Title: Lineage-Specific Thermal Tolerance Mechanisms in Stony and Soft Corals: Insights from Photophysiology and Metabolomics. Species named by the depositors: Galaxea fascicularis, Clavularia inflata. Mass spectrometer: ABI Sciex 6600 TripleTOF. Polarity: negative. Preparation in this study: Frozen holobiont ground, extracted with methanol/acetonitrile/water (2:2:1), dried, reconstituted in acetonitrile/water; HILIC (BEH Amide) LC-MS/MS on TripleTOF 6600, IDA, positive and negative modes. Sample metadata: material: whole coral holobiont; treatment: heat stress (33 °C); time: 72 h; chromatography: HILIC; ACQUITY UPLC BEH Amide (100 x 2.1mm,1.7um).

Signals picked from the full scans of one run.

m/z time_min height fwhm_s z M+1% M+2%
92.025 0.13 2.7e7 4 - - -
93.009 0.13 1.1e7 4 - - -
126.970 0.20 2.3e7 3 - - -
85.004 0.22 7.8e7 3 - - -
92.025 0.24 2.7e7 3 - - -
126.970 0.24 2.5e7 3 - - -
83.025 0.24 2.3e7 11 - - -
93.009 0.25 1.1e7 3 - - -
92.025 0.30 2.8e7 3 - - -
126.970 0.30 2.5e7 11 - - -
83.025 0.31 2.4e7 7 - - -
93.009 0.31 1.1e7 15 - - -
85.004 0.32 8.2e7 7 - - -
413.893 0.33 1.8e8 3 - - -
414.891 0.33 1.6e8 3 2 25 -
412.894 0.33 1.2e8 3 - - -
415.889 0.33 9.0e7 3 - - -
395.904 0.33 5.5e7 3 2 24 -
396.902 0.33 4.2e7 2 - - -
394.906 0.33 4.2e7 3 - - -
414.394 0.33 4.2e7 3 - - -
411.896 0.33 3.9e7 3 2 27 -
338.981 0.33 3.6e7 3 - - -
416.888 0.33 3.6e7 3 2 26 -
337.983 0.33 3.5e7 3 2 23 -
413.396 0.33 2.9e7 3 - - -
416.391 0.33 2.2e7 3 1 42 -
397.901 0.33 2.0e7 2 1 30 -
336.985 0.33 1.7e7 2 2 21 -
748.836 0.33 1.5e7 3 - - -
339.979 0.33 1.3e7 2 2 30 -
349.905 0.33 1.3e7 2 - - -
750.833 0.33 1.2e7 3 - - -
393.907 0.33 1.2e7 3 - - -
348.907 0.33 1.1e7 2 - - -
397.920 0.33 1.0e7 3 - - -
746.839 0.33 1.0e7 3 1 26 -
282.070 0.34 1.6e8 3 2 28 -
283.068 0.34 1.2e8 3 2 25 -
284.066 0.34 2.6e7 3 2 26 -
720.585 0.34 2.6e7 3 1 72 62
641.675 0.34 2.4e7 3 2 43 -
719.586 0.34 2.3e7 3 - - -
642.674 0.34 2.1e7 3 2 44 -
640.676 0.34 2.1e7 3 2 41 -
643.673 0.34 1.4e7 3 2 39 -
718.587 0.34 1.3e7 3 - - -
721.086 0.34 1.1e7 3 - - -
296.085 0.34 1.1e7 3 - - -
639.677 0.34 1.1e7 3 - - -
476.981 0.35 2.7e8 3 1 16 67
474.985 0.35 1.7e8 2 1 18 -
510.943 0.35 9.5e7 2 1 18 86
480.975 0.35 6.4e7 3 1 17 20
508.946 0.35 5.0e7 2 1 18 -
253.101 0.35 4.5e7 3 2 26 -
247.101 0.35 4.1e7 3 2 27 -
254.109 0.35 3.6e7 3 2 29 -
514.937 0.35 3.3e7 3 1 22 30
1000.389 0.35 1.1e7 2 1 34 86
98.949 0.36 1.7e7 2 - - -
273.984 0.36 1.7e7 3 - - -
235.072 0.36 1.6e7 3 - - -
275.981 0.36 1.4e7 3 2 18 -
505.171 0.36 1.3e7 3 1 29 33
116.929 0.38 2.4e7 7 - - -
274.982 0.38 2.4e7 3 2 21 -
471.016 0.38 1.0e7 3 - - -
363.185 0.39 2.3e7 3 2 45 -
261.008 0.39 2.2e7 3 - - -
200.986 0.40 8.8e7 3 1 8 -
293.179 0.40 8.7e7 3 1 15 -
421.227 0.40 5.4e7 3 - - -
374.904 0.40 4.9e7 3 1 9 -
337.206 0.40 1.8e7 3 - - -
477.305 0.41 3.7e8 3 1 33 -
292.171 0.41 2.9e8 3 2 36 -
475.346 0.41 2.2e8 4 1 28 3
493.336 0.41 1.8e8 3 1 35 5
265.148 0.41 1.6e8 3 1 13 -
491.320 0.41 1.1e8 3 1 32 -
278.155 0.41 1.0e8 3 2 33 -
465.305 0.41 9.4e7 3 1 30 -
282.969 0.41 6.1e7 3 1 11 40
479.322 0.41 5.9e7 3 1 30 -
230.997 0.41 4.0e7 3 - - -
309.174 0.41 3.8e7 3 - - -
489.362 0.41 3.3e7 3 1 29 -
575.436 0.41 2.3e7 3 1 30 -
291.164 0.41 2.0e7 3 2 33 -
325.129 0.41 1.8e7 3 - - -
505.393 0.41 1.8e7 3 1 33 -
293.170 0.41 1.7e7 3 2 45 -
461.331 0.41 1.4e7 3 - - -
585.350 0.41 1.3e7 3 1 32 -
463.289 0.41 1.2e7 2 - - -
285.163 0.41 1.0e7 3 - - -
284.156 0.42 4.6e8 3 2 30 -
270.140 0.42 1.3e8 3 2 31 -
216.981 0.42 8.3e7 4 1 8 5
209.085 0.42 4.5e7 3 1 9 -
285.154 0.42 2.9e7 3 2 42 -
264.140 0.42 2.0e7 3 2 22 -
353.200 0.42 1.9e7 3 1 21 -
569.319 0.42 1.6e7 3 1 26 -
137.024 0.42 1.0e7 4 - - -
277.148 0.43 3.2e9 3 2 30 -
126.905 0.43 9.3e8 3 - - -
278.146 0.43 2.2e8 3 2 34 -
380.714 0.43 1.7e8 3 - - -
555.303 0.43 9.6e7 3 1 30 11
577.285 0.43 4.2e7 3 1 26 -
250.124 0.43 2.8e7 4 2 26 -
457.336 0.43 1.9e7 3 1 33 -
120.009 0.43 1.7e7 4 - - -
96.960 0.43 1.4e7 3 - - -
140.035 0.43 1.0e7 4 - - -
325.184 0.44 4.4e8 3 1 19 4
339.200 0.44 2.8e8 3 1 20 4
417.210 0.44 1.7e7 3 - - -
236.109 0.44 1.6e7 3 - - -
247.072 0.44 1.5e7 3 - - -
203.083 0.44 1.2e7 3 - - -
220.887 0.44 1.2e7 4 - - -
617.446 0.44 1.2e7 3 1 44 -
311.169 0.45 3.9e8 3 1 17 4
507.317 0.45 2.1e7 5 1 33 -
624.394 0.45 1.6e7 2 1 32 -
622.233 0.45 1.3e7 2 1 28 -
605.446 0.45 1.1e7 3 1 40 -
196.843 0.45 1.0e7 5 - - -
297.153 0.46 1.3e8 3 1 17 5
493.300 0.46 1.9e7 3 1 28 -
481.299 0.46 1.4e7 3 1 23 -
163.040 0.46 1.0e7 4 - - -
208.078 0.47 2.5e7 3 - - -
206.046 0.47 1.2e7 4 - - -
628.462 0.49 1.6e7 2 - - -
203.002 0.49 1.4e7 3 - - -
189.067 0.49 1.3e7 4 - - -
162.020 0.49 1.0e7 5 - - -
175.051 0.50 7.8e7 3 1 10 -
591.430 0.50 2.7e7 3 1 38 -
148.040 0.50 2.6e7 3 - - -
126.971 0.50 2.2e7 11 - - -
196.011 0.50 2.0e7 4 - - -
91.030 0.50 1.8e7 6 1 7 -
577.415 0.50 1.6e7 3 1 35 -
662.468 0.50 1.4e7 2 - - -
660.452 0.50 1.0e7 2 - - -
163.051 0.51 3.5e7 3 1 9 -
194.062 0.51 3.2e7 3 - - -
92.025 0.51 2.4e7 7 - - -
287.114 0.51 1.2e7 5 2 33 -
327.233 0.51 1.1e7 3 - - -
301.148 0.51 1.0e7 3 - - -
586.452 0.51 1.0e7 4 1 39 -
149.036 0.52 1.1e8 3 1 8 -
80.965 0.52 8.8e7 4 - - -
406.162 0.52 4.8e7 3 1 19 -
274.003 0.52 2.8e7 5 1 10 -
580.223 0.52 2.7e7 4 - - -
192.030 0.52 2.5e7 7 1 11 -
300.169 0.52 2.2e7 3 2 38 -
230.013 0.52 2.2e7 5 - - -
206.013 0.52 1.9e7 3 - - -
82.954 0.52 1.6e7 4 - - -
230.094 0.52 1.3e7 3 - - -
574.451 0.52 1.3e7 3 - - -
106.041 0.52 1.1e7 4 - - -
421.296 0.52 1.0e7 5 1 31 -
528.261 0.53 7.8e8 2 1 31 7
470.255 0.53 4.4e8 2 1 30 -
412.250 0.53 3.1e8 2 1 28 -
596.436 0.53 2.5e8 3 1 38 9
398.234 0.53 1.0e8 2 1 24 -
85.004 0.53 1.0e8 8 1 2 3
568.404 0.53 4.1e7 2 - - -
116.929 0.53 4.0e7 11 - - -
935.554 0.53 2.8e7 3 1 56 -
83.025 0.53 2.6e7 14 - - -
1018.554 0.53 2.3e7 3 1 72 -
205.160 0.53 2.2e7 3 - - -
614.483 0.53 2.1e7 3 1 45 -
122.025 0.53 1.6e7 3 - - -
146.966 0.53 1.5e7 3 - - -
566.207 0.53 1.4e7 3 1 29 -
461.364 0.53 1.1e7 3 - - -
514.245 0.54 2.5e8 3 1 35 -
266.140 0.54 1.8e8 2 1 15 -
456.239 0.54 1.4e8 3 1 28 -
318.171 0.54 4.6e7 2 - - -
600.467 0.54 3.5e7 3 1 29 -
570.421 0.54 3.4e7 3 - - -
951.549 0.54 3.1e7 2 1 85 47
334.202 0.54 2.5e7 3 - - -
233.155 0.54 2.3e7 2 - - -
124.991 0.54 1.9e7 3 - - -
219.176 0.54 1.9e7 3 - - -
572.437 0.54 1.7e7 3 1 37 -
286.153 0.54 1.6e7 3 - - -
286.181 0.54 1.6e7 2 - - -
477.359 0.54 1.1e7 2 - - -
103.015 0.54 1.1e7 7 - - -
486.250 0.55 1.2e9 3 1 29 5
472.234 0.55 4.0e8 2 1 29 6
428.244 0.55 1.0e8 3 1 25 -
112.041 0.55 5.4e7 3 - - -
337.104 0.55 5.1e7 3 - - -
414.229 0.55 4.2e7 2 - - -
180.030 0.55 3.7e7 2 - - -
315.197 0.55 3.2e7 3 1 26 -
331.192 0.55 2.9e7 3 - - -
226.072 0.55 2.8e7 3 - - -
602.446 0.55 2.7e7 4 - - -
252.124 0.55 2.3e7 3 - - -
391.213 0.55 1.8e7 2 - - -
544.256 0.55 1.7e7 2 - - -
426.196 0.55 1.5e7 3 - - -
98.025 0.55 1.4e7 3 - - -
361.202 0.55 1.3e7 2 - - -
392.146 0.55 1.0e7 3 - - -
223.028 0.56 6.6e7 3 - - -
345.243 0.56 5.2e7 3 - - -
376.152 0.56 4.6e7 2 1 20 -
449.218 0.56 3.5e7 2 - - -
210.077 0.56 3.2e7 3 - - -
239.060 0.56 2.8e7 4 - - -
313.181 0.56 2.8e7 4 1 23 -
126.056 0.56 2.6e7 4 - - -
389.197 0.56 2.3e7 6 - - -
331.228 0.56 1.5e7 3 - - -
371.186 0.56 1.3e7 4 - - -
513.322 0.56 1.2e7 3 1 37 -
224.027 0.56 1.0e7 2 - - -
432.203 0.56 1.0e7 2 - - -
373.202 0.57 1.2e8 3 1 25 -
433.223 0.57 7.1e7 3 1 27 -
534.490 0.57 5.2e7 2 - - -
531.241 0.57 3.3e7 2 1 45 -
375.182 0.57 1.5e7 4 - - -
197.118 0.57 1.1e7 3 - - -
590.447 0.59 4.9e7 3 1 35 -
604.463 0.59 3.8e7 3 1 36 -
588.431 0.59 3.4e7 3 1 34 -
618.478 0.59 2.4e7 3 1 38 -
645.344 0.59 2.0e7 4 1 37 12
110.976 0.60 8.2e7 3 - - -
455.175 0.60 4.0e7 3 1 22 -
171.012 0.60 3.8e7 3 1 7 -
565.246 0.60 2.7e7 2 1 42 -
351.221 0.60 2.5e7 3 1 21 -
444.239 0.60 1.9e7 3 - - -
194.046 0.60 1.8e7 3 - - -
607.425 0.60 1.5e7 3 1 33 -
337.205 0.60 1.5e7 6 - - -
180.034 0.60 1.4e7 3 - - -
146.966 0.60 1.2e7 3 - - -
100.934 0.60 1.2e7 6 - - -
362.136 0.60 1.1e7 3 - - -
329.176 0.61 2.6e7 3 1 22 -
311.165 0.61 2.5e7 2 - - -
347.186 0.61 1.8e7 3 - - -
285.186 0.61 1.3e7 3 - - -
135.031 0.61 1.1e7 9 - - -
196.911 0.62 1.6e8 3 - - -
405.192 0.62 1.0e8 3 - - -
327.160 0.62 8.9e7 3 - - -
387.181 0.62 6.7e7 2 - - -
468.188 0.62 6.5e7 2 - - -
441.169 0.62 5.8e7 3 - - -
126.905 0.62 3.5e7 3 - - -
283.170 0.62 3.3e7 3 - - -
292.125 0.62 2.1e7 3 2 24 -
345.171 0.62 1.9e7 5 - - -
267.176 0.62 1.5e7 2 - - -
279.117 0.62 1.4e7 3 2 30 -
309.150 0.62 1.1e7 2 - - -
286.125 0.62 1.1e7 4 - - -
293.133 0.62 1.0e7 4 - - -
343.155 0.62 9.8e6 2 - - -
837.490 0.63 2.4e7 3 - - -
937.513 0.63 1.9e7 5 1 67 18
285.117 0.63 1.4e7 3 2 25 -
839.498 0.63 1.4e7 3 1 55 -
841.513 0.63 1.4e7 3 - - -
431.293 0.64 1.0e9 4 1 26 -
417.277 0.64 6.6e8 3 1 25 -
357.280 0.64 1.9e8 2 1 28 -
359.296 0.64 9.1e7 2 1 28 -
295.300 0.64 1.8e7 3 - - -
281.285 0.64 1.2e7 3 - - -
427.262 0.64 9.8e6 3 - - -
403.262 0.65 6.9e9 3 1 23 -
389.246 0.65 4.9e8 3 1 22 -
267.269 0.65 1.4e8 3 1 19 -
375.230 0.65 8.9e7 3 1 21 -
435.288 0.65 4.7e7 3 1 19 -
408.242 0.65 3.5e7 2 1 20 -
809.545 0.65 3.2e7 3 - - -
401.246 0.65 2.9e7 3 1 28 -
392.249 0.65 2.3e7 3 - - -
429.277 0.65 2.2e7 4 1 34 -
445.308 0.65 2.1e7 3 1 45 -
509.087 0.65 1.8e7 3 1 30 -
434.258 0.65 1.7e7 2 - - -
152.996 0.65 1.5e7 2 - - -
101.320 0.65 1.5e7 3 - - -
435.202 0.65 1.4e7 4 - - -
418.264 0.65 1.4e7 4 - - -
413.163 0.65 1.2e7 3 1 24 -
811.560 0.65 1.2e7 3 - - -
253.254 0.65 1.2e7 3 - - -
100.817 0.65 1.1e7 3 - - -
781.515 0.65 1.1e7 2 - - -
405.277 0.66 8.9e9 3 1 23 3
377.246 0.66 2.1e9 3 1 22 3
391.262 0.66 1.7e9 3 1 23 3
419.294 0.66 2.3e8 3 1 24 5
433.310 0.66 1.2e8 3 1 23 -
227.202 0.66 6.5e7 3 1 14 23
273.186 0.66 4.4e7 3 1 20 -
437.304 0.66 2.3e7 3 - - -
251.202 0.66 2.3e7 3 - - -
249.186 0.66 2.1e7 3 - - -
225.186 0.66 1.5e7 3 - - -
318.216 0.66 1.1e7 4 - - -
737.451 0.66 1.1e7 3 - - -
763.467 0.67 1.7e8 4 1 44 -
765.482 0.67 1.3e8 3 1 38 -
319.228 0.67 3.0e7 7 1 33 -
793.515 0.67 2.5e7 4 - - -
413.291 0.67 2.1e7 4 1 25 -
865.514 0.67 1.8e7 5 1 48 22
505.203 0.67 1.7e7 4 1 36 -
791.498 0.67 1.2e7 4 - - -
347.259 0.67 1.1e7 9 - - -
365.270 0.68 2.4e7 10 1 23 -
750.553 0.70 4.5e7 4 1 43 14
180.981 0.70 1.6e7 7 - - -
83.025 0.71 2.4e7 4 1 7 -
736.537 0.71 2.4e7 4 1 37 17
85.004 0.72 9.5e7 12 - - -
92.025 0.72 2.6e7 3 - - -
329.249 0.73 1.7e7 7 1 24 -
106.041 0.73 1.0e7 13 - - -
303.233 0.74 1.3e9 5 1 21 3
381.265 0.74 1.0e7 11 - - -
281.249 0.75 1.6e8 4 1 21 4
327.233 0.75 1.5e8 4 1 26 2
301.217 0.76 5.1e8 5 1 22 -
283.264 0.76 9.3e7 4 1 21 2
279.233 0.77 3.5e8 3 1 20 2
269.249 0.77 1.1e7 3 - - -
267.233 0.77 1.0e7 3 1 22 -
275.202 0.78 3.8e8 3 1 21 2
277.217 0.78 2.6e8 3 1 20 -
335.223 0.78 3.4e7 11 1 23 -
333.207 0.78 3.2e7 10 1 24 -
92.025 0.78 3.0e7 8 - - -
214.072 0.78 1.2e7 3 - - -
311.223 0.78 1.2e7 6 1 19 -
315.197 0.78 1.2e7 15 - - -
93.009 0.78 1.0e7 14 - - -
255.233 0.79 8.5e8 3 1 17 2
253.217 0.79 4.3e8 3 1 17 1
116.929 0.79 4.3e7 10 - - -
309.207 0.79 1.4e7 5 1 19 -
307.192 0.79 1.1e7 9 1 20 -
411.311 0.79 1.0e7 3 1 26 -
251.202 0.81 6.9e7 3 1 19 -
299.202 0.81 1.8e7 3 1 22 -
1069.556 0.81 1.1e7 10 1 58 33
91.030 0.81 1.1e7 15 - - -
249.186 0.82 7.7e7 3 1 19 -
148.924 0.82 3.2e7 9 - - -
150.922 0.82 3.1e7 9 1 4 -
241.217 0.82 2.7e7 3 1 18 -
83.025 0.82 2.5e7 5 - - -
80.917 0.82 1.1e7 7 - - -
78.919 0.82 1.1e7 8 - - -
227.202 0.83 3.6e8 3 1 15 -
126.970 0.83 2.3e7 16 1 6 -
810.479 0.83 1.2e7 3 1 47 -
431.293 0.84 3.0e8 5 1 25 4
317.212 0.84 9.1e7 3 1 18 2
225.186 0.84 8.8e7 3 1 15 -
417.278 0.85 2.4e8 4 1 23 3
403.262 0.86 2.6e9 4 1 22 2
80.917 0.86 9.5e7 2 - - -
116.929 0.86 3.7e7 4 - - -
267.269 0.86 3.2e7 5 1 26 -
503.187 0.86 2.7e7 3 1 31 -
807.530 0.86 1.6e7 4 1 37 14
353.233 0.86 1.3e7 3 - - -
389.246 0.87 1.4e8 4 1 25 -
273.186 0.87 1.3e8 3 1 19 2
229.196 0.87 3.8e7 3 1 16 -
441.322 0.87 3.8e7 3 1 30 -
393.301 0.87 2.9e7 5 1 31 -
